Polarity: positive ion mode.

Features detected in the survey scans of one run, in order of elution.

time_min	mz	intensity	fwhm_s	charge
15.83	672.638	5.3e1	5	-
15.83	601.541	4.1e1	9	-
15.83	684.632	3.7e1	6	-
15.83	699.655	2.5e1	3	-
15.84	632.607	9.2e1	19	1
15.84	313.271	7.1e1	4	-
15.84	664.659	6.9e1	6	-
15.84	532.486	6.1e1	10	1
15.84	494.466	5.5e1	14	-
15.84	659.624	4.3e1	8	-
15.84	506.463	4.2e1	4	-
15.84	682.640	3.5e1	7	-
15.84	714.677	2.8e1	15	-
15.84	571.499	2.4e1	5	-
15.84	464.417	2.2e1	3	-
15.85	583.596	5.2e1	5	-
15.85	690.684	5.2e1	12	-
15.85	647.616	4.7e1	5	-
15.85	643.598	3.1e1	8	-
15.85	513.507	2.9e1	5	-
15.85	712.680	2.8e1	5	-
15.86	652.662	5.6e1	7	-
15.86	670.630	4.3e1	8	-
15.86	561.515	3.9e1	3	-
15.86	706.703	3.8e1	3	-
15.86	629.567	3.5e1	7	-
15.86	613.539	2.1e1	5	-
15.86	493.259	2.0e1	3	-
15.86	662.654	8.5e1	10	1
15.86	607.593	7.6e1	11	-
15.86	577.547	6.9e1	11	-
15.86	313.262	6.4e1	6	-
15.86	541.543	4.4e1	8	-
15.86	182.960	4.3e1	8	-
15.86	667.678	2.9e1	7	-
15.86	158.961	2.7e1	5	-
15.86	541.206	2.3e1	3	-
15.87	646.615	9.3e1	7	-
15.87	505.252	8.2e1	10	-
15.87	660.642	6.8e1	12	-
15.87	674.654	5.9e1	13	-
15.87	507.466	2.0e1	5	-
15.87	456.458	2.0e1	5	-
15.88	141.977	5.8e1	7	-
15.88	686.646	4.7e1	26	-
15.88	521.482	3.8e1	9	-
15.88	100.009	2.8e1	4	-
15.88	685.640	2.3e1	7	-
15.89	650.656	8.1e1	3	1
15.89	581.585	8.1e1	5	-
15.89	338.342	7.9e1	4	-
15.89	593.577	7.2e1	12	-
15.89	603.559	6.5e1	12	-
15.89	485.341	5.1e1	11	-
15.89	673.632	3.2e1	5	-
15.89	728.701	2.8e1	10	-
15.89	513.521	2.7e1	9	-
15.89	705.689	2.7e1	4	-
15.90	688.662	5.2e1	8	-
15.90	558.500	4.9e1	31	-
15.90	226.953	4.7e1	12	-
15.91	692.692	5.8e1	8	-
15.91	484.474	4.9e1	4	-
15.91	413.279	4.5e1	5	-
15.91	380.210	3.6e1	3	-
15.91	648.641	9.1e1	20	1
15.91	636.634	8.8e1	15	-
15.91	512.516	7.5e1	27	-
15.91	567.563	7.2e1	19	-
15.91	642.581	5.4e1	4	-
15.91	549.519	4.6e1	6	-
15.91	535.498	4.3e1	5	-
15.91	158.968	3.5e1	17	-
15.91	533.489	2.8e1	3	-
15.91	497.476	2.8e1	4	-
15.92	526.528	8.4e1	9	-
15.92	675.671	3.3e1	4	-
15.92	573.512	2.7e1	10	-
15.92	483.462	2.2e1	3	-
15.93	601.550	3.7e1	4	-
15.93	712.662	3.2e1	10	-
15.93	528.550	3.1e1	6	-
15.93	544.482	3.1e1	5	-
15.93	698.647	3.0e1	10	-
15.94	621.610	6.5e1	15	-
15.94	678.678	5.6e1	19	-
15.94	635.618	5.1e1	6	-
15.94	509.487	3.3e1	7	-
15.94	100.014	2.3e1	4	-
15.94	465.258	2.2e1	4	-
15.95	596.604	9.3e1	27	-
15.95	560.509	7.5e1	11	-
15.95	676.663	7.4e1	19	-
15.95	579.556	6.5e1	6	-
15.95	706.721	4.0e1	7	-
15.95	629.577	3.8e1	10	-
15.95	675.651	3.5e1	11	-
15.95	559.501	3.4e1	3	-
15.96	645.610	3.9e1	5	-
15.96	556.584	3.9e1	5	-
